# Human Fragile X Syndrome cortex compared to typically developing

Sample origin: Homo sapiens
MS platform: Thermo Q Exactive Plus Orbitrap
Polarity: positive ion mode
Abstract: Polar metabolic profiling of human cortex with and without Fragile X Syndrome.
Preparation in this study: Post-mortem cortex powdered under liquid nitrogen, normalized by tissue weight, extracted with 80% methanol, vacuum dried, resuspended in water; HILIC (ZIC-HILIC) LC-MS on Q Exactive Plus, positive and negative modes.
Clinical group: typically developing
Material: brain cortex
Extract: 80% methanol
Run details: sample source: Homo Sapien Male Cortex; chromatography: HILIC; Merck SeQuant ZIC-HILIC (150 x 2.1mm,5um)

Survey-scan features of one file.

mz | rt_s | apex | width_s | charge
144.982 | 6 | 4.0e6 | 10 | -
158.096 | 10 | 3.2e6 | 10 | -
158.096 | 26 | 4.8e6 | 10 | 1
144.982 | 26 | 4.0e6 | 12 | 1
113.108 | 26 | 7.9e5 | 25 | -
114.066 | 28 | 4.3e6 | 41 | -
74.097 | 34 | 5.6e6 | 23 | -
104.107 | 35 | 8.9e5 | 12 | -
104.107 | 47 | 2.0e6 | 6 | -
114.066 | 56 | 5.3e6 | 35 | -
88.076 | 56 | 3.5e6 | 29 | -
86.097 | 56 | 6.9e5 | 18 | -
171.149 | 57 | 7.0e6 | 28 | -
158.096 | 57 | 6.1e6 | 6 | 1
144.982 | 57 | 4.9e6 | 6 | 1
123.055 | 57 | 1.6e6 | 26 | -
104.107 | 73 | 1.8e6 | 15 | -
74.097 | 76 | 4.5e6 | 16 | -
130.159 | 80 | 8.0e6 | 35 | 1
171.149 | 85 | 6.0e6 | 61 | -
836.543 | 85 | 2.1e6 | 9 | 1
627.534 | 85 | 1.8e6 | 9 | 1
904.590 | 85 | 6.7e5 | 9 | 1
144.982 | 86 | 3.8e6 | 12 | 1
790.558 | 86 | 1.6e6 | 12 | 1
485.289 | 88 | 6.9e5 | 10 | 1
731.605 | 92 | 1.3e6 | 26 | 1
657.234 | 98 | 6.1e6 | 10 | 1
292.102 | 99 | 1.3e6 | 17 | 1
366.139 | 101 | 6.6e6 | 20 | 1
144.982 | 101 | 3.4e6 | 6 | -
146.980 | 101 | 1.5e6 | 6 | -
933.508 | 101 | 1.4e6 | 16 | 2
583.324 | 101 | 1.0e6 | 29 | 1
526.313 | 101 | 7.3e5 | 26 | 1
919.492 | 102 | 1.1e6 | 14 | 2
246.152 | 104 | 8.0e5 | 12 | 1
482.324 | 104 | 7.4e5 | 25 | -
163.112 | 105 | 1.8e6 | 4 | -
158.096 | 107 | 3.9e6 | 6 | 1
